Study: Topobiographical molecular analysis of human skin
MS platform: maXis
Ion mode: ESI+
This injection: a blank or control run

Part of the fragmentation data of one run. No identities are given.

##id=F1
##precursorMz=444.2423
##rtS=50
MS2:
* 101.0672, 9
* 124.0339, 9
* 176.0086, 10
* 185.0481, 8
* 197.1284, 18
* 201.1149, 8
* 213.1616, 8
* 218.1207, 9
* 230.1143, 24
* 231.1063, 10
* 244.1274, 100
* 245.1279, 8
* 258.0378, 10
* 260.1218, 8
* 325.1432, 11
* 342.0367, 8
* 394.1345, 9
* 410.6868, 9

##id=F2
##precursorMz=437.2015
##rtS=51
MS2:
* 110.0729, 13
* 111.0558, 15
* 119.0438, 14
* 120.0484, 15
* 133.0613, 14
* 137.0808, 13
* 188.0634, 13
* 203.1025, 100
* 204.1015, 41
* 205.1001, 18
* 207.1116, 38
* 215.1320, 14
* 231.2031, 16
* 244.1192, 12
* 245.1333, 15
* 297.8098, 12
* 325.9506, 14
* 382.0827, 13

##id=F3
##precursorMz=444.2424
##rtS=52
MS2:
* 128.0687, 11
* 173.1275, 12
* 185.1644, 14
* 197.1242, 11
* 201.1206, 11
* 212.1001, 11
* 230.1112, 47
* 231.1124, 12
* 244.1252, 100
* 245.1022, 11
* 245.1268, 11
* 277.0625, 11
* 283.1237, 11
* 317.0639, 11
* 379.9087, 11
* 385.6715, 12
* 424.2549, 11
* 441.1960, 11

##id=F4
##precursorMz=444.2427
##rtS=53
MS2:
* 131.0501, 15
* 147.0788, 13
* 173.1207, 14
* 185.0941, 13
* 198.1307, 15
* 199.0528, 18
* 213.0774, 15
* 221.1232, 17
* 227.0995, 13
* 228.1085, 15
* 230.1118, 49
* 236.0762, 15
* 241.0773, 12
* 244.1264, 100
* 245.1330, 24
* 266.1450, 12
* 312.1570, 14
* 426.2358, 12

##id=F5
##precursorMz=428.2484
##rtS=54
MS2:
* 146.0627, 8
* 147.0742, 14
* 148.0573, 9
* 155.1114, 10
* 215.1320, 11
* 225.0989, 10
* 227.1115, 10
* 244.1271, 100
* 245.1295, 39
* 246.1293, 10
* 282.1741, 11
* 296.1475, 9
* 336.0747, 12
* 365.1193, 9
* 403.1165, 8
* 422.2009, 12
* 426.2358, 12
* 428.2509, 11

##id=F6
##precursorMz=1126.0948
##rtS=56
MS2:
* 118.0541, 10
* 144.0825, 13
* 146.0588, 38
* 175.9769, 11
* 188.0690, 100
* 189.0683, 26
* 190.0761, 20
* 203.1395, 11
* 205.0959, 67
* 206.0993, 28
* 260.1346, 11
* 404.2153, 12
* 619.9919, 12
* 720.6666, 13
* 922.0023, 61
* 950.7161, 11
* 1021.5861, 15
* 1091.3933, 16

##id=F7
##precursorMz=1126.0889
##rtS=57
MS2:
* 118.0618, 14
* 132.0812, 13
* 146.0578, 13
* 159.0915, 19
* 188.0712, 100
* 189.0695, 20
* 205.0972, 73
* 206.0978, 12
* 271.9288, 11
* 433.9388, 12
* 457.4856, 16
* 534.9995, 11
* 675.9985, 13
* 677.9701, 12
* 766.9894, 14
* 789.9901, 26
* 922.0094, 62
* 923.0076, 23

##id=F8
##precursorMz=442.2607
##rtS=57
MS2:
* 130.0514, 11
* 147.0764, 8
* 173.1275, 8
* 197.0795, 8
* 213.1238, 9
* 230.1111, 31
* 231.1107, 14
* 244.1263, 100
* 263.0974, 11
* 327.1689, 9
* 329.0531, 8
* 329.1826, 17
* 403.1085, 8
* 415.0107, 10
* 427.2177, 9
* 437.9435, 8
* 438.1725, 10
* 442.2646, 8

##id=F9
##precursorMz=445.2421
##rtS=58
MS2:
* 147.0750, 11
* 174.1323, 7
* 201.0923, 6
* 213.0803, 6
* 230.1146, 13
* 231.1104, 9
* 244.1273, 100
* 245.1315, 16
* 246.1339, 8
* 291.0189, 7
* 316.1332, 6
* 328.1446, 9
* 329.2010, 7
* 358.1589, 12
* 382.9812, 6
* 394.1306, 8
* 419.9766, 6
* 443.7270, 7

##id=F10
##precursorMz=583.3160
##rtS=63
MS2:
* 101.1052, 19
* 129.1106, 21
* 205.0944, 24
* 215.1365, 31
* 217.0879, 20
* 225.0899, 18
* 244.1627, 18
* 285.1352, 19
* 323.2023, 23
* 353.8596, 19
* 358.1677, 21
* 384.9610, 18
* 385.1913, 19
* 433.3316, 22
* 484.2391, 30
* 485.2411, 25
* 554.1904, 20
* 583.3231, 100

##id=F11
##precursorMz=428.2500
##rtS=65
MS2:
* 106.1133, 9
* 147.0773, 10
* 157.1292, 9
* 188.0669, 8
* 214.0161, 9
* 244.1287, 100
* 245.1276, 26
* 278.1295, 9
* 308.1291, 9
* 329.1721, 9
* 332.1558, 8
* 365.1687, 8
* 372.1798, 9
* 395.1855, 9
* 409.2009, 10
* 426.2194, 9
* 426.2851, 9
* 428.2477, 19

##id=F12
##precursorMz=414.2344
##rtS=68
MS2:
* 130.0474, 13
* 185.0264, 16
* 213.1207, 16
* 216.1308, 12
* 230.1096, 10
* 237.0856, 10
* 243.1196, 11
* 244.1279, 100
* 245.1280, 19
* 268.1572, 13
* 281.0760, 11
* 281.1994, 11
* 294.1487, 11
* 302.1397, 11
* 309.2158, 11
* 310.1537, 10
* 372.0417, 10
* 377.1575, 12

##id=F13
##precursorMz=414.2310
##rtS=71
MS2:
* 147.0715, 11
* 199.1033, 10
* 213.1196, 10
* 227.0984, 17
* 231.0942, 11
* 244.0819, 10
* 244.1268, 100
* 245.1237, 10
* 246.1361, 11
* 266.1547, 11
* 269.1678, 12
* 349.6967, 10
* 381.7834, 10
* 390.6518, 14
* 392.0052, 12
* 393.1717, 10
* 394.8376, 15
* 414.2312, 20

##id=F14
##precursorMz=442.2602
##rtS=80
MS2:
* 108.0809, 11
* 147.0748, 29
* 171.9921, 10
* 227.1040, 21
* 230.1112, 81
* 231.0963, 11
* 231.1161, 25
* 232.1203, 20
* 244.1266, 100
* 245.1288, 14
* 321.0997, 13
* 326.1620, 12
* 329.1717, 19
* 331.9673, 12
* 373.2127, 11
* 389.1908, 12
* 394.1305, 14
* 431.1484, 13

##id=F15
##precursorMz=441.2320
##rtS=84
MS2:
* 118.0865, 7
* 147.0748, 19
* 173.1277, 11
* 178.0939, 10
* 182.1189, 9
* 213.0831, 7
* 227.1012, 10
* 230.1100, 73
* 230.9370, 7
* 231.1142, 23
* 244.1258, 100
* 298.1728, 8
* 310.2238, 7
* 326.1748, 9
* 337.0526, 7
* 338.1927, 7
* 357.1032, 7
* 441.2336, 11

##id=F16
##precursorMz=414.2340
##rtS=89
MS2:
* 143.1187, 12
* 147.0796, 21
* 166.0812, 11
* 201.0867, 11
* 201.1234, 12
* 206.1039, 10
* 213.1201, 16
* 214.1296, 21
* 228.1167, 11
* 244.1276, 100
* 245.1269, 19
* 270.9916, 12
* 286.1402, 11
* 344.8157, 12
* 357.2085, 12
* 359.6786, 14
* 412.1874, 13
* 414.2297, 29

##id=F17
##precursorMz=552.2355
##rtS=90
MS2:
* 203.0997, 100
* 205.1171, 10
* 350.1275, 15
* 358.0585, 11
* 366.1546, 18
* 389.1359, 13
* 424.4637, 14
* 510.9903, 12
* 517.9871, 12
* 527.0042, 14
* 528.9900, 16
* 532.5043, 12
* 534.2067, 10
* 534.2498, 11
* 537.9983, 11
* 543.2283, 13
* 549.2106, 10
* 552.2283, 33

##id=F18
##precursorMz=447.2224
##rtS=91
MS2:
* 102.0513, 7
* 138.0535, 7
* 203.0997, 8
* 227.0967, 6
* 230.1096, 6
* 244.1292, 100
* 245.1293, 39
* 246.1619, 7
* 254.1231, 6
* 290.1306, 8
* 298.1737, 6
* 329.1793, 7
* 351.1710, 6
* 357.2105, 6
* 424.1811, 7
* 428.1719, 6
* 444.2424, 23
* 445.2390, 9

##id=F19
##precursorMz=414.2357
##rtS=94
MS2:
* 116.0724, 8
* 121.0397, 7
* 143.1116, 7
* 202.8079, 8
* 202.9779, 7
* 213.1194, 27
* 214.1311, 7
* 221.1329, 7
* 226.1189, 7
* 227.1040, 10
* 235.1145, 7
* 244.1257, 100
* 245.1335, 9
* 246.1288, 10
* 330.1471, 7
* 364.6557, 10
* 412.2682, 7
* 414.2337, 10

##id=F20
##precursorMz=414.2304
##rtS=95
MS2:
* 103.0543, 9
* 130.0661, 9
* 157.0973, 9
* 183.1052, 8
* 196.0338, 10
* 211.1453, 8
* 213.1192, 14
* 222.0951, 8
* 227.0963, 18
* 227.9065, 10
* 244.1278, 100
* 244.2342, 9
* 245.1335, 13
* 270.1671, 9
* 281.1060, 10
* 316.1884, 10
* 364.0597, 12
* 371.0450, 9

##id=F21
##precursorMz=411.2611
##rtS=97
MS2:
* 130.1024, 10
* 143.1124, 8
* 171.0726, 11
* 208.9978, 9
* 213.1215, 100
* 213.8881, 8
* 214.1267, 14
* 217.0732, 9
* 219.1057, 9
* 222.0833, 8
* 229.1181, 8
* 244.1268, 86
* 245.1295, 8
* 267.1550, 10
* 300.1861, 9
* 313.0958, 11
* 339.0894, 8
* 381.0259, 10

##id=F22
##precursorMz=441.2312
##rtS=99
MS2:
* 147.0749, 29
* 173.1285, 15
* 187.1045, 14
* 213.1169, 22
* 227.0975, 25
* 230.1104, 87
* 244.1269, 100
* 245.1102, 15
* 305.1721, 13
* 310.2117, 14
* 312.0972, 14
* 326.1688, 37
* 327.1678, 13
* 332.0543, 20
* 365.1762, 14
* 372.2258, 14
* 377.9999, 15
* 441.2314, 50

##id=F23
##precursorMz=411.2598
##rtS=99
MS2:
* 130.0531, 10
* 147.0736, 21
* 199.1369, 15
* 213.1219, 52
* 215.0007, 13
* 244.1288, 100
* 245.0959, 13
* 245.1302, 10
* 250.8081, 10
* 254.9989, 11
* 289.1253, 10
* 315.1579, 13
* 323.2237, 17
* 340.0423, 10
* 370.3212, 13
* 371.7770, 11
* 377.1265, 11
* 394.1739, 10

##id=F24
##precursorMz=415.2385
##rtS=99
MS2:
* 130.0490, 10
* 144.1198, 10
* 147.0757, 16
* 199.1790, 11
* 213.1267, 11
* 227.0965, 9
* 244.1260, 100
* 245.1308, 27
* 247.1208, 12
* 269.1808, 10
* 294.1486, 11
* 299.1739, 11
* 345.1814, 12
* 376.0728, 11
* 394.0831, 10
* 409.2008, 10
* 410.1669, 10
* 413.2490, 11

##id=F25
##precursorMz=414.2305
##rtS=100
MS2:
* 110.0687, 10
* 147.0787, 7
* 199.1257, 7
* 213.1190, 19
* 227.1038, 16
* 239.1326, 7
* 244.1290, 100
* 245.1275, 14
* 246.1245, 8
* 298.1050, 7
* 303.0967, 7
* 324.9817, 8
* 326.9818, 8
* 347.1685, 6
* 352.1706, 8
* 369.1204, 8
* 381.0803, 7
* 388.2301, 7

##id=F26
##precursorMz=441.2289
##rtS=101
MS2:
* 147.0748, 9
* 192.0251, 9
* 193.0075, 10
* 212.0961, 9
* 213.1172, 9
* 227.0997, 35
* 228.1437, 9
* 229.1243, 10
* 230.1118, 46
* 231.1121, 9
* 244.1281, 100
* 245.1144, 12
* 298.0741, 10
* 326.1684, 44
* 327.1671, 10
* 329.1818, 21
* 383.8145, 9
* 425.1770, 10

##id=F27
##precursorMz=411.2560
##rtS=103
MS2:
* 120.0824, 9
* 136.9947, 7
* 159.0773, 8
* 204.9947, 7
* 213.1222, 48
* 213.7921, 8
* 219.1329, 7
* 227.0695, 8
* 227.1016, 7
* 244.1278, 100
* 277.1585, 8
* 281.1360, 8
* 312.0550, 7
* 326.0798, 7
* 328.8366, 9
* 355.1778, 7
* 359.1507, 8
* 409.2030, 11

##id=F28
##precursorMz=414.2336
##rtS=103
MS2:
* 120.0767, 8
* 125.0682, 7
* 136.0117, 9
* 143.1176, 7
* 147.0771, 12
* 199.1005, 7
* 213.1217, 15
* 226.0098, 8
* 227.0997, 7
* 229.0699, 8
* 244.1274, 100
* 245.1262, 8
* 263.0844, 7
* 269.1123, 8
* 284.0514, 7
* 328.7464, 7
* 354.2151, 7
* 414.2372, 7

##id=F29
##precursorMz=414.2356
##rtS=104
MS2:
* 118.0844, 6
* 147.0748, 29
* 171.0934, 6
* 200.1120, 7
* 208.0185, 8
* 213.1207, 16
* 214.1228, 11
* 227.1037, 10
* 244.1270, 100
* 245.1310, 11
* 246.1271, 6
* 255.0021, 6
* 256.1440, 8
* 260.1602, 7
* 320.1133, 6
* 344.9523, 7
* 386.1911, 6
* 388.2810, 6

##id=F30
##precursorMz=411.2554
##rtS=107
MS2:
* 130.0504, 6
* 133.0590, 7
* 146.9726, 6
* 147.0764, 12
* 165.1546, 6
* 166.9846, 6
* 171.1144, 6
* 199.1438, 12
* 213.1221, 40
* 214.1279, 14
* 226.0607, 6
* 227.0980, 12
* 244.1270, 100
* 245.1434, 8
* 257.0642, 6
* 268.1604, 6
* 312.1253, 6
* 392.1351, 6

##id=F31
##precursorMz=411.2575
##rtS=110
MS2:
* 116.0692, 9
* 130.0479, 17
* 146.9509, 16
* 167.1080, 11
* 172.1512, 9
* 183.1187, 10
* 187.1018, 9
* 207.1073, 10
* 213.1229, 100
* 214.1218, 12
* 244.1269, 53
* 299.0569, 10
* 306.1422, 10
* 316.1791, 10
* 339.1919, 12
* 341.1287, 10
* 343.1042, 10
* 371.0219, 10

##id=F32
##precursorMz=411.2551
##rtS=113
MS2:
* 110.0679, 10
* 116.0673, 23
* 130.0479, 10
* 171.1454, 11
* 187.1480, 10
* 197.1245, 12
* 205.0174, 10
* 213.1220, 100
* 214.1257, 29
* 229.1632, 11
* 244.1276, 34
* 272.1157, 11
* 273.1370, 12
* 295.1830, 11
* 313.1873, 15
* 322.1840, 13
* 328.1733, 11
* 344.1623, 12

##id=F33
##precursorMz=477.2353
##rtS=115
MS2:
* 89.9765, 14
* 197.1241, 19
* 205.0658, 13
* 211.1353, 14
* 214.0527, 39
* 217.1175, 13
* 229.1531, 100
* 230.1526, 18
* 249.0871, 31
* 250.0836, 14
* 312.1900, 17
* 356.1020, 13
* 369.1968, 22
* 373.1473, 16
* 376.1191, 15
* 376.1873, 18
* 437.2195, 14
* 470.2155, 14

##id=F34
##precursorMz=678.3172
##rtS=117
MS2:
* 189.0766, 21
* 194.0839, 13
* 195.0465, 12
* 217.0774, 19
* 225.0809, 12
* 235.0813, 46
* 244.1255, 54
* 304.1012, 44
* 322.1134, 23
* 332.1450, 84
* 333.1482, 13
* 358.2090, 12
* 389.1885, 15
* 417.1884, 15
* 435.1984, 61
* 631.2292, 14
* 669.2310, 14
* 678.3165, 100

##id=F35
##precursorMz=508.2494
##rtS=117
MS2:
* 130.1023, 14
* 133.0613, 15
* 203.0997, 15
* 238.1525, 14
* 244.1402, 13
* 249.0913, 14
* 251.1011, 16
* 294.1793, 14
* 336.0819, 14
* 353.1827, 14
* 375.1901, 14
* 391.2034, 24
* 419.1919, 21
* 421.1594, 14
* 426.6751, 14
* 437.1571, 13
* 505.7661, 13
* 508.2488, 100

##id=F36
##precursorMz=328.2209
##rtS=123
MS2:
* 106.0497, 14
* 110.0687, 23
* 116.0686, 100
* 117.0755, 12
* 119.8327, 12
* 129.1005, 12
* 169.0857, 12
* 185.1650, 77
* 196.1341, 13
* 198.0495, 12
* 213.1594, 48
* 214.1616, 21
* 215.1366, 12
* 225.1585, 12
* 229.1541, 18
* 245.1572, 14
* 262.9102, 15
* 299.1773, 13

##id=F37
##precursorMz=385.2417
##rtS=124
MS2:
* 93.0445, 23
* 110.0690, 100
* 183.1454, 48
* 195.0731, 26
* 197.1261, 26
* 211.1421, 37
* 217.1194, 47
* 235.1153, 37
* 244.1643, 91
* 245.1676, 31
* 249.0993, 56
* 259.1324, 29
* 266.1245, 40
* 267.1290, 33
* 286.1745, 88
* 296.1569, 43
* 342.1837, 26
* 363.1778, 56

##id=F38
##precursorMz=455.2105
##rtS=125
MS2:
* 129.0993, 6
* 157.0619, 8
* 158.1155, 7
* 169.1321, 6
* 185.1648, 6
* 213.1586, 9
* 215.1370, 100
* 216.1423, 19
* 230.1488, 6
* 241.0793, 9
* 244.1307, 8
* 245.1129, 19
* 261.1299, 6
* 270.1423, 6
* 275.2183, 8
* 324.1432, 6
* 337.2095, 6
* 409.2088, 9

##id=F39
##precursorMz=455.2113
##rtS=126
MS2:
* 183.1553, 4
* 211.1412, 3
* 214.1499, 4
* 215.1368, 100
* 216.1416, 14
* 230.1081, 4
* 241.0800, 8
* 242.1561, 3
* 245.0647, 3
* 245.1144, 6
* 246.1151, 5
* 300.1447, 3
* 321.1275, 4
* 330.1868, 4
* 338.1350, 10
* 358.1858, 4
* 409.2041, 5
* 420.7390, 4

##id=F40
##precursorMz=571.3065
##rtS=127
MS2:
* 110.0583, 9
* 115.0503, 8
* 195.1079, 10
* 213.0870, 9
* 215.1351, 28
* 230.1123, 100
* 231.1129, 23
* 243.1333, 18
* 244.1325, 14
* 258.1463, 9
* 262.0994, 9
* 328.2165, 15
* 329.1773, 23
* 367.1573, 12
* 428.2147, 24
* 432.6735, 8
* 462.6686, 8
* 466.1960, 9

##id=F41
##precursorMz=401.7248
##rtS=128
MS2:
* 129.1005, 15
* 130.0502, 13
* 136.0737, 13
* 147.0750, 13
* 162.0977, 11
* 183.1485, 17
* 209.0840, 11
* 217.1190, 18
* 226.1156, 11
* 227.1039, 11
* 229.1459, 11
* 244.1264, 100
* 245.1342, 10
* 261.1231, 17
* 299.2052, 36
* 300.2128, 15
* 385.1873, 11
* 396.2537, 15

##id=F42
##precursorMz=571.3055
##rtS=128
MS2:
* 197.1287, 6
* 213.0864, 10
* 213.1249, 4
* 215.1342, 15
* 226.1196, 4
* 230.1114, 100
* 231.1143, 14
* 232.1172, 4
* 233.1212, 4
* 243.1308, 12
* 288.1857, 7
* 329.1792, 9
* 331.1578, 9
* 342.1968, 5
* 350.1654, 5
* 428.2131, 8
* 569.3386, 4
* 571.3008, 16

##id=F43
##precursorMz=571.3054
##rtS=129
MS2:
* 187.1075, 6
* 195.0715, 4
* 197.1286, 5
* 213.0910, 9
* 213.1252, 5
* 215.1359, 13
* 217.1273, 4
* 230.1118, 100
* 231.1152, 15
* 243.1302, 6
* 244.1283, 5
* 245.1289, 4
* 329.1804, 9
* 330.1796, 4
* 331.1673, 4
* 367.1578, 5
* 428.2100, 11
* 571.3065, 9

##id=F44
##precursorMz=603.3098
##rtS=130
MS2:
* 130.0479, 14
* 147.0739, 15
* 181.0602, 9
* 183.0709, 10
* 215.1357, 13
* 227.1054, 9
* 244.1292, 59
* 245.1290, 9
* 314.1705, 11
* 346.1255, 14
* 354.1028, 10
* 358.1476, 11
* 379.1724, 11
* 382.6698, 9
* 436.2511, 9
* 504.2427, 9
* 594.2218, 9
* 603.3080, 100

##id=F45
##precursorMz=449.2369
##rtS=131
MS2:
* 106.0518, 10
* 133.0567, 9
* 201.0979, 13
* 233.1232, 9
* 247.1146, 11
* 253.1173, 12
* 279.1303, 100
* 280.1378, 26
* 281.1319, 11
* 316.1190, 10
* 320.1559, 10
* 347.6820, 9
* 355.2190, 10
* 366.2010, 18
* 378.2089, 12
* 391.1963, 10
* 396.2162, 10
* 447.2362, 10

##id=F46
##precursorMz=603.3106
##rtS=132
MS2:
* 130.0490, 15
* 136.0746, 10
* 147.0729, 20
* 179.1119, 8
* 197.0403, 9
* 217.1156, 9
* 227.1046, 15
* 244.1266, 60
* 245.1287, 22
* 314.1688, 10
* 346.1248, 11
* 354.1814, 8
* 360.1853, 8
* 407.1873, 29
* 457.2462, 15
* 465.7109, 8
* 504.2357, 11
* 603.3101, 100

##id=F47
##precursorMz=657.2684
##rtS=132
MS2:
* 110.0696, 10
* 212.0798, 10
* 213.1673, 10
* 217.1162, 13
* 264.1253, 10
* 314.1258, 14
* 317.1878, 10
* 324.1325, 10
* 331.8766, 11
* 332.1422, 100
* 333.1472, 22
* 423.1821, 10
* 524.2707, 10
* 614.3394, 10
* 637.8221, 10
* 648.3024, 10
* 655.3452, 16
* 657.2732, 17

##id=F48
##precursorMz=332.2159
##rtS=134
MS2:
* 110.0716, 14
* 142.1237, 15
* 147.1101, 11
* 173.1248, 18
* 187.1018, 17
* 187.1436, 39
* 187.2351, 15
* 212.9061, 12
* 215.1356, 26
* 219.1320, 100
* 220.1137, 12
* 220.1360, 29
* 222.1069, 12
* 226.1534, 12
* 229.1189, 21
* 230.1307, 12
* 240.1332, 12
* 246.1401, 12

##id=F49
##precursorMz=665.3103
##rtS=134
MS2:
* 136.0751, 29
* 199.0752, 22
* 201.1223, 52
* 203.1015, 95
* 204.1018, 24
* 229.1171, 69
* 244.1170, 24
* 300.1497, 100
* 301.1553, 39
* 366.1634, 22
* 435.2198, 39
* 437.2157, 26
* 463.2112, 56
* 547.7665, 23
* 662.3303, 23
* 662.7974, 31
* 663.3203, 38
* 665.3043, 56

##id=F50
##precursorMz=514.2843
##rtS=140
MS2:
* 127.0840, 18
* 169.1339, 24
* 170.1322, 16
* 197.1260, 17
* 213.1198, 20
* 244.1258, 14
* 245.1270, 14
* 256.1276, 14
* 284.1220, 15
* 284.1486, 22
* 302.1373, 13
* 318.1641, 14
* 383.1859, 30
* 401.2054, 13
* 415.2177, 100
* 416.2165, 26
* 468.2827, 15
* 514.2863, 99

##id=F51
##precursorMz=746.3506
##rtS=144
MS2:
* 120.0792, 4
* 138.0512, 4
* 195.0748, 8
* 199.1089, 4
* 203.0984, 4
* 217.1289, 12
* 244.1306, 4
* 244.1612, 7
* 264.1320, 4
* 292.1021, 4
* 328.1660, 4
* 373.2279, 4
* 488.2755, 4
* 655.3262, 4
* 682.3508, 23
* 683.3585, 10
* 684.3597, 4
* 746.3502, 100

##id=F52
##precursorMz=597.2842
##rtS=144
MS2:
* 102.0533, 9
* 136.0744, 10
* 211.1414, 13
* 214.1179, 10
* 228.1038, 13
* 229.1519, 100
* 230.1554, 15
* 319.6685, 9
* 340.1871, 12
* 341.1417, 17
* 345.1370, 9
* 354.0840, 10
* 369.1378, 21
* 370.1413, 9
* 449.1746, 11
* 489.2260, 15
* 545.2698, 10
* 597.2888, 11

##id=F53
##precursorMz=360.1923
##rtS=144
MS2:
* 101.0591, 8
* 112.0851, 9
* 174.1795, 14
* 201.1029, 20
* 212.1348, 14
* 213.1673, 9
* 222.1603, 10
* 224.0943, 8
* 229.1010, 9
* 229.1530, 100
* 230.1515, 20
* 240.1301, 10
* 271.1127, 9
* 281.1560, 9
* 291.1172, 9
* 328.1669, 15
* 352.7119, 9
* 360.1888, 13

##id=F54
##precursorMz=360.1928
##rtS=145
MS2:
* 99.0637, 8
* 104.0561, 9
* 143.1210, 13
* 158.0555, 9
* 181.0941, 10
* 183.1375, 8
* 217.1324, 17
* 229.0970, 8
* 229.1515, 100
* 230.1669, 13
* 243.1338, 9
* 244.1593, 13
* 256.1339, 8
* 267.1152, 10
* 273.1567, 8
* 303.2746, 8
* 340.1523, 8
* 360.1972, 11

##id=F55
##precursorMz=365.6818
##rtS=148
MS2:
* 167.0745, 19
* 168.0838, 21
* 173.1243, 24
* 193.1650, 18
* 215.0877, 14
* 217.1315, 21
* 228.1317, 15
* 229.1150, 20
* 243.0784, 24
* 243.1072, 14
* 244.1632, 100
* 253.1150, 15
* 300.1447, 14
* 308.6773, 15
* 310.1396, 14
* 355.0802, 15
* 360.1917, 14
* 361.1246, 17

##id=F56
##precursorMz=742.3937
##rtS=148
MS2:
* 139.0813, 9
* 153.0992, 9
* 155.0757, 13
* 195.0721, 8
* 197.1226, 13
* 241.0679, 8
* 243.1351, 8
* 256.1263, 12
* 284.1223, 18
* 344.1548, 11
* 383.1835, 17
* 488.2924, 9
* 496.2718, 10
* 497.2834, 11
* 559.2396, 9
* 595.3411, 10
* 740.3591, 12
* 742.3937, 100

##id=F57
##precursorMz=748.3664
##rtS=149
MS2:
* 147.1133, 11
* 185.0868, 12
* 217.1312, 14
* 226.1525, 11
* 233.0942, 16
* 244.1645, 34
* 245.1651, 18
* 261.0831, 25
* 340.1262, 10
* 358.1377, 12
* 397.2003, 14
* 456.1804, 9
* 488.2854, 23
* 682.3648, 11
* 730.3564, 18
* 744.2830, 9
* 746.3470, 46
* 748.3664, 100

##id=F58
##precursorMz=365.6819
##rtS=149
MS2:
* 167.0803, 24
* 201.1190, 12
* 215.0806, 10
* 217.1290, 17
* 218.1362, 10
* 226.1547, 19
* 229.1602, 13
* 237.1192, 12
* 243.0764, 24
* 244.1665, 100
* 245.1531, 19
* 251.1389, 11
* 264.1266, 16
* 292.7585, 11
* 340.1344, 12
* 341.6787, 13
* 342.1226, 12
* 363.2125, 15

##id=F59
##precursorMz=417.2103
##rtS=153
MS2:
* 103.0543, 14
* 116.0683, 23
* 120.0774, 17
* 127.0840, 38
* 148.0540, 14
* 155.0805, 100
* 155.1237, 17
* 156.0863, 15
* 158.0980, 15
* 196.0672, 15
* 215.1393, 16
* 255.0641, 39
* 257.1248, 14
* 263.1372, 21
* 274.1495, 18
* 275.1598, 15
* 302.1463, 65
* 379.2382, 14

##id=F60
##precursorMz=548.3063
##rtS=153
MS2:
* 153.0992, 11
* 189.1193, 10
* 205.0886, 10
* 209.0926, 10
* 211.1397, 21
* 215.1424, 10
* 233.1276, 9
* 234.1283, 12
* 235.1413, 15
* 261.1246, 19
* 263.1277, 12
* 280.1464, 9
* 286.1750, 100
* 287.1737, 15
* 300.1917, 11
* 320.1595, 10
* 376.1877, 9
* 463.2588, 9

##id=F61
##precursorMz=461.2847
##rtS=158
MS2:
* 110.0700, 23
* 138.0660, 9
* 162.1042, 8
* 178.1321, 15
* 186.0992, 8
* 206.1278, 13
* 223.1527, 35
* 229.1528, 100
* 230.1508, 8
* 245.1355, 9
* 251.1486, 93
* 252.1524, 10
* 319.2092, 12
* 346.6794, 8
* 348.1972, 9
* 360.1866, 11
* 369.2044, 10
* 461.2888, 33

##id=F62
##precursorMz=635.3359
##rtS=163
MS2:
* 179.0959, 7
* 211.1401, 14
* 217.1150, 30
* 218.1194, 9
* 245.1271, 9
* 268.1591, 8
* 279.1519, 7
* 296.1617, 18
* 297.1608, 7
* 314.1687, 100
* 315.1713, 35
* 391.2321, 11
* 419.2293, 8
* 427.2512, 17
* 428.2597, 8
* 617.3267, 7
* 618.3300, 8
* 635.3448, 12

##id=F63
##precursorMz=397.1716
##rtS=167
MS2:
* 103.0543, 15
* 165.0932, 15
* 180.0714, 15
* 203.0968, 17
* 203.9907, 16
* 226.0875, 15
* 229.1560, 23
* 235.1093, 24
* 236.0974, 18
* 262.0917, 15
* 276.1164, 16
* 279.1619, 16
* 281.1293, 16
* 331.1524, 21
* 335.1428, 16
* 338.2548, 18
* 382.1602, 17
* 397.1701, 100

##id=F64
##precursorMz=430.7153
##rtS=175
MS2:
* 200.0923, 14
* 211.1482, 13
* 213.1295, 13
* 215.1377, 29
* 217.1321, 79
* 218.1327, 14
* 230.1148, 19
* 230.1578, 13
* 245.1275, 24
* 246.1264, 21
* 252.1358, 13
* 254.1293, 14
* 286.1435, 14
* 342.1469, 14
* 359.2028, 27
* 374.2029, 14
* 422.2079, 26
* 430.7160, 100

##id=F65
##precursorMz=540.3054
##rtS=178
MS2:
* 141.1010, 12
* 155.1175, 15
* 200.1387, 61
* 201.1395, 15
* 211.1389, 29
* 215.1369, 100
* 216.1418, 15
* 228.1308, 30
* 229.1351, 16
* 244.1286, 15
* 264.1370, 11
* 294.1829, 11
* 308.1956, 38
* 355.1964, 11
* 368.2073, 11
* 409.2371, 16
* 417.7368, 20
* 418.2401, 12

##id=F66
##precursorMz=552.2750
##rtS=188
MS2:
* 194.0949, 8
* 201.1205, 13
* 229.1542, 22
* 280.1464, 10
* 288.1656, 8
* 290.1135, 8
* 296.1360, 18
* 310.1361, 9
* 325.1537, 9
* 326.2045, 79
* 428.1512, 8
* 437.7261, 19
* 438.2379, 19
* 438.7365, 9
* 439.1940, 39
* 440.1935, 12
* 517.9850, 10
* 552.2762, 100

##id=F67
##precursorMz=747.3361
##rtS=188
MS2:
* 117.0557, 7
* 147.0401, 7
* 216.0926, 12
* 226.1593, 11
* 227.1052, 8
* 244.1641, 13
* 262.1207, 7
* 281.1034, 8
* 357.1099, 12
* 360.1856, 8
* 370.1642, 7
* 382.7125, 7
* 513.2450, 7
* 590.7990, 7
* 637.3299, 7
* 711.6501, 8
* 735.4020, 7
* 747.3342, 100

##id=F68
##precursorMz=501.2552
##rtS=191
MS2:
* 116.0672, 13
* 183.1509, 13
* 213.0819, 14
* 215.1364, 16
* 216.1405, 11
* 229.1022, 17
* 230.1112, 100
* 231.1143, 19
* 232.1140, 17
* 245.1248, 15
* 252.1375, 11
* 261.1206, 13
* 272.1563, 13
* 312.1603, 15
* 337.2277, 12
* 365.2150, 11
* 453.2379, 15
* 471.4108, 11

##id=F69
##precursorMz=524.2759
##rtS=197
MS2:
* 171.1471, 12
* 199.1440, 12
* 217.1321, 5
* 229.1547, 10
* 245.1228, 7
* 358.2126, 5
* 366.1649, 4
* 376.6765, 8
* 382.1596, 4
* 425.2080, 100
* 425.7065, 53
* 426.2121, 5
* 441.7576, 4
* 480.2582, 8
* 481.2583, 5
* 508.2373, 4
* 509.2444, 4
* 524.2787, 6

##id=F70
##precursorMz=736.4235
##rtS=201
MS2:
* 171.1479, 16
* 198.1250, 20
* 200.1398, 18
* 213.1221, 100
* 214.1254, 18
* 309.1456, 16
* 312.1909, 18
* 391.2257, 22
* 463.2247, 19
* 481.2378, 15
* 531.3344, 15
* 620.3383, 18
* 650.4055, 16
* 686.7966, 15
* 693.6362, 16
* 734.0650, 16
* 734.3799, 17
* 736.4271, 21

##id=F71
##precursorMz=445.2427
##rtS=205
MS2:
* 119.0458, 16
* 136.0736, 26
* 137.0730, 13
* 155.0833, 16
* 217.1317, 43
* 229.1525, 100
* 235.1413, 85
* 236.1384, 18
* 245.1311, 20
* 246.1329, 19
* 263.1330, 81
* 265.1465, 16
* 286.1721, 23
* 380.1954, 27
* 383.2260, 82
* 384.2346, 30
* 399.1978, 44
* 400.1992, 13

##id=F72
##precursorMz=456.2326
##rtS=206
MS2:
* 136.0750, 41
* 156.0789, 16
* 216.1423, 17
* 219.1453, 26
* 235.1414, 100
* 236.1452, 26
* 263.1414, 41
* 264.1415, 20
* 292.1264, 28
* 325.1664, 79
* 393.1856, 21
* 400.1890, 16
* 403.1921, 21
* 405.2091, 22
* 428.8139, 17
* 439.1925, 23
* 452.9406, 18
* 456.2375, 28

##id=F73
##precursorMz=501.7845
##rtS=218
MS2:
* 213.1548, 16
* 217.1275, 22
* 229.1515, 100
* 230.1573, 14
* 245.1258, 18
* 286.1667, 22
* 303.2191, 14
* 383.2244, 32
* 384.2260, 22
* 388.1926, 18
* 395.7133, 16
* 399.1965, 15
* 457.2683, 15
* 462.3947, 17
* 478.2755, 15
* 479.2678, 17
* 493.2820, 18
* 498.4793, 20

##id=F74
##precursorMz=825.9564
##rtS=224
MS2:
* 119.0784, 21
* 199.1052, 15
* 344.1778, 25
* 409.2127, 16
* 427.2710, 17
* 455.2715, 14
* 456.2567, 20
* 471.2251, 15
* 583.3211, 34
* 584.3304, 16
* 626.3531, 21
* 627.3435, 21
* 707.4108, 15
* 708.4031, 18
* 725.4152, 100
* 726.4192, 38
* 825.9501, 21
* 825.9635, 23
